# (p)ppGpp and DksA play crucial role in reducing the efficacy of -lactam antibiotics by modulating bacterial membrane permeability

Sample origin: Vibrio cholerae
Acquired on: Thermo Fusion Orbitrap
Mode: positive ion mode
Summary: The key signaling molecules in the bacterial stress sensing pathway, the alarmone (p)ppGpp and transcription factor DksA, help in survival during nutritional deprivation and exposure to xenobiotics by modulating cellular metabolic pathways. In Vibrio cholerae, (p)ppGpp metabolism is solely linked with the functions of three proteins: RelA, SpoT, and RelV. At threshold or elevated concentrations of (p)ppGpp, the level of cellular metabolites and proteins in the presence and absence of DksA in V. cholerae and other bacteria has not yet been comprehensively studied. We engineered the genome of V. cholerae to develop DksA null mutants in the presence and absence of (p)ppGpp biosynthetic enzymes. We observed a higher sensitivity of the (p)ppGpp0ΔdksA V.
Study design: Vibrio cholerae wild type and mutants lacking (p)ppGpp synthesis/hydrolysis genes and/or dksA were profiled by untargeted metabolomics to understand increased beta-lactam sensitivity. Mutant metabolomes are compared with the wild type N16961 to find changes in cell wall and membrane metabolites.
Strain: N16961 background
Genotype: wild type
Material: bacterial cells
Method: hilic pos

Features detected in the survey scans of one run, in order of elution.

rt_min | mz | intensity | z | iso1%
4.23 | 188.068 | 1.2e4 | - | -
4.23 | 571.531 | 1.2e4 | - | -
4.23 | 423.666 | 1.2e4 | - | -
4.23 | 908.384 | 1.1e4 | - | -
4.23 | 904.390 | 1.0e4 | - | -
4.23 | 172.153 | 9.4e3 | - | -
4.23 | 847.593 | 8.9e3 | - | -
4.23 | 368.241 | 8.5e3 | - | -
4.23 | 148.097 | 8.0e3 | - | -
4.23 | 926.356 | 7.6e3 | - | -
4.23 | 927.316 | 7.5e3 | - | -
4.23 | 848.554 | 7.0e3 | - | -
4.23 | 910.381 | 7.0e3 | - | -
4.23 | 587.505 | 6.7e3 | - | -
4.23 | 190.823 | 6.3e3 | - | -
4.23 | 849.591 | 5.9e3 | - | -
4.26 | 188.825 | 3.1e4 | - | -
4.26 | 202.144 | 3.0e4 | - | -
4.26 | 170.854 | 2.0e4 | - | -
4.26 | 929.314 | 8.3e3 | - | -
4.26 | 228.813 | 7.4e3 | - | -
4.26 | 266.075 | 5.8e3 | - | -
4.26 | 467.168 | 5.7e3 | - | -
4.29 | 268.104 | 3.2e4 | - | -
4.29 | 796.784 | 2.6e4 | - | -
4.29 | 775.855 | 2.3e4 | - | -
4.29 | 794.787 | 2.3e4 | - | -
4.29 | 773.858 | 2.2e4 | - | -
4.29 | 754.926 | 2.1e4 | - | -
4.29 | 798.782 | 2.0e4 | - | -
4.29 | 752.928 | 1.9e4 | - | -
4.29 | 800.779 | 1.8e4 | - | -
4.29 | 777.852 | 1.8e4 | - | -
4.29 | 859.573 | 1.6e4 | - | -
4.29 | 864.528 | 1.6e4 | - | -
4.29 | 756.923 | 1.6e4 | - | -
4.29 | 779.849 | 1.5e4 | - | -
4.29 | 824.666 | 1.4e4 | - | -
4.29 | 820.672 | 1.4e4 | - | -
4.29 | 882.499 | 1.3e4 | - | -
4.29 | 771.861 | 1.3e4 | - | -
4.29 | 778.813 | 1.1e4 | - | -
4.29 | 805.734 | 1.0e4 | - | -
4.29 | 868.523 | 1.0e4 | - | -
4.29 | 823.705 | 9.0e3 | - | -
4.29 | 792.790 | 9.0e3 | - | -
4.29 | 280.162 | 9.0e3 | - | -
4.29 | 298.097 | 8.7e3 | - | -
4.29 | 256.264 | 8.0e3 | - | -
4.29 | 780.810 | 7.8e3 | - | -
4.29 | 834.649 | 7.7e3 | - | -
4.32 | 291.217 | 4.6e4 | - | -
4.32 | 838.643 | 1.9e4 | - | -
4.32 | 863.567 | 1.1e4 | - | -
4.32 | 884.497 | 1.0e4 | - | -
4.32 | 283.225 | 9.0e3 | - | -
4.32 | 899.434 | 8.5e3 | - | -
4.32 | 108.081 | 8.4e3 | - | -
4.32 | 826.664 | 8.0e3 | - | -
4.32 | 262.180 | 7.3e3 | - | -
4.32 | 374.229 | 7.1e3 | - | -
4.32 | 189.890 | 6.6e3 | - | -
4.32 | 438.631 | 6.3e3 | - | -
4.35 | 264.755 | 4.6e4 | - | -
4.35 | 263.139 | 1.2e4 | - | -
4.35 | 474.574 | 1.1e4 | - | -
4.35 | 758.222 | 1.0e4 | - | -
4.35 | 530.535 | 9.5e3 | - | -
4.35 | 865.565 | 7.3e3 | - | -
4.35 | 200.184 | 6.8e3 | - | -
4.35 | 871.481 | 6.7e3 | - | -
4.35 | 359.206 | 5.7e3 | - | -
4.38 | 136.022 | 2.9e4 | - | -
4.38 | 305.269 | 2.0e4 | - | -
4.38 | 437.642 | 1.7e4 | - | -
4.38 | 681.484 | 1.5e4 | - | -
4.38 | 170.096 | 1.1e4 | - | -
4.38 | 622.439 | 9.2e3 | - | -
4.38 | 540.517 | 7.7e3 | - | -
4.38 | 298.726 | 6.2e3 | - | -
4.38 | 992.101 | 6.2e3 | - | -
4.38 | 267.172 | 5.8e3 | - | -
4.41 | 544.512 | 2.6e4 | - | -
4.41 | 273.803 | 1.4e4 | - | -
4.41 | 282.222 | 1.2e4 | - | -
4.41 | 178.134 | 1.2e4 | - | -
4.41 | 490.548 | 1.1e4 | - | -
4.41 | 569.534 | 1.1e4 | - | -
4.41 | 441.637 | 7.8e3 | - | -
4.41 | 95.060 | 7.3e3 | - | -
4.41 | 564.481 | 7.2e3 | - | -
4.41 | 585.508 | 6.8e3 | - | -
4.44 | 269.099 | 1.4e4 | - | -
4.44 | 266.753 | 1.3e4 | - | -
4.44 | 548.506 | 8.6e3 | - | -
4.44 | 604.468 | 8.1e3 | - | -
4.44 | 282.279 | 7.1e3 | - | -
4.44 | 141.114 | 7.1e3 | - | -
4.44 | 251.981 | 6.2e3 | - | -
4.44 | 491.268 | 5.9e3 | - | -
4.44 | 322.180 | 5.8e3 | - | -
4.47 | 402.212 | 2.3e4 | - | -
4.47 | 252.189 | 1.8e4 | - | -
4.47 | 373.889 | 9.4e3 | - | -
4.47 | 436.254 | 8.9e3 | - | -
4.47 | 556.275 | 7.9e3 | - | -
4.47 | 168.091 | 7.0e3 | - | -
4.47 | 137.107 | 6.6e3 | - | -
4.47 | 122.096 | 6.1e3 | - | -
4.47 | 394.347 | 5.9e3 | - | -
4.47 | 89.060 | 5.9e3 | - | -
4.50 | 414.215 | 2.8e4 | - | -
4.50 | 618.444 | 1.5e4 | - | -
4.50 | 231.134 | 1.4e4 | - | -
4.50 | 526.541 | 1.2e4 | - | -
4.50 | 123.092 | 1.1e4 | - | -
4.50 | 356.120 | 8.5e3 | - | -
4.50 | 248.186 | 8.0e3 | - | -
4.50 | 362.974 | 7.7e3 | - | -
4.50 | 708.351 | 7.7e3 | - | -
4.50 | 435.316 | 7.0e3 | - | -
4.53 | 81.053 | 2.5e4 | - | -
4.53 | 560.486 | 2.0e4 | - | -
4.53 | 175.002 | 1.7e4 | - | -
4.53 | 219.134 | 1.4e4 | - | -
4.53 | 636.416 | 1.1e4 | - | -
4.53 | 602.470 | 1.1e4 | - | -
4.53 | 678.400 | 7.1e3 | - | -
4.53 | 293.175 | 6.9e3 | - | -
4.53 | 240.866 | 6.6e3 | - | -
4.53 | 131.049 | 6.1e3 | - | -
4.56 | 180.102 | 4.1e4 | - | -
4.56 | 247.217 | 2.9e4 | - | -
4.56 | 100.076 | 1.2e4 | - | -
4.56 | 134.063 | 1.2e4 | - | -
4.56 | 362.842 | 1.1e4 | - | -
4.56 | 692.377 | 1.1e4 | - | -
4.56 | 149.060 | 9.6e3 | - | -
4.56 | 436.775 | 8.3e3 | - | -
4.56 | 690.379 | 7.0e3 | - | -
4.56 | 722.510 | 6.8e3 | - | -
4.56 | 394.076 | 6.2e3 | - | -
4.56 | 611.185 | 5.7e3 | - | -
4.59 | 248.956 | 5.4e4 | - | -
4.59 | 241.998 | 3.3e4 | - | -
4.59 | 286.912 | 2.4e4 | - | -
4.59 | 232.982 | 2.0e4 | - | -
4.59 | 270.938 | 1.5e4 | - | -
4.59 | 360.845 | 1.5e4 | - | -
4.59 | 322.889 | 1.4e4 | - | -
4.59 | 418.803 | 9.6e3 | - | -
4.59 | 434.777 | 9.4e3 | - | -
4.59 | 494.733 | 8.4e3 | - | -
4.59 | 324.886 | 7.6e3 | - | -
4.59 | 676.403 | 7.5e3 | - | -
4.59 | 631.713 | 7.5e3 | - | -
4.59 | 139.075 | 6.9e3 | - | -
4.59 | 349.908 | 5.8e3 | - | -
4.62 | 222.097 | 3.1e4 | - | -
4.62 | 103.054 | 2.3e4 | - | -
4.62 | 481.851 | 1.2e4 | - | -
4.62 | 485.846 | 1.2e4 | - | -
4.62 | 299.957 | 1.0e4 | - | -
4.62 | 344.871 | 1.0e4 | - | -
4.62 | 366.926 | 8.7e3 | - | -
4.62 | 97.040 | 8.4e3 | - | -
4.62 | 375.887 | 7.1e3 | - | -
4.62 | 510.707 | 6.8e3 | - | -
4.62 | 320.009 | 6.7e3 | - | -
4.62 | 391.861 | 6.1e3 | - | -
4.65 | 136.112 | 7.6e4 | - | -
4.65 | 204.087 | 6.6e4 | - | -
4.65 | 244.079 | 4.0e4 | - | -
4.65 | 333.986 | 3.4e4 | - | -
4.65 | 318.012 | 1.8e4 | - | -
4.65 | 315.931 | 1.6e4 | - | -
4.65 | 292.994 | 1.6e4 | - | -
4.65 | 335.983 | 1.5e4 | - | -
4.65 | 118.065 | 1.4e4 | - | -
4.65 | 467.874 | 1.1e4 | - | -
4.65 | 226.024 | 1.0e4 | - | -
4.65 | 557.781 | 1.0e4 | - | -
4.65 | 393.942 | 1.0e4 | - | -
4.65 | 133.099 | 9.7e3 | - | -
4.65 | 138.055 | 9.0e3 | - | -
4.65 | 600.473 | 8.9e3 | - | -
4.65 | 710.348 | 8.9e3 | - | -
4.65 | 317.928 | 8.4e3 | - | -
4.65 | 389.863 | 7.7e3 | - | -
4.65 | 633.711 | 7.2e3 | - | -
4.65 | 411.913 | 6.8e3 | - | -
4.65 | 541.807 | 6.8e3 | - | -
4.68 | 407.918 | 3.0e4 | - | -
4.68 | 409.916 | 2.2e4 | - | -
4.68 | 546.509 | 1.7e4 | - | -
4.68 | 483.848 | 1.6e4 | - | -
4.68 | 192.040 | 1.4e4 | - | -
4.68 | 391.944 | 1.2e4 | - | -
4.68 | 694.374 | 1.2e4 | - | -
4.68 | 465.877 | 1.1e4 | - | -
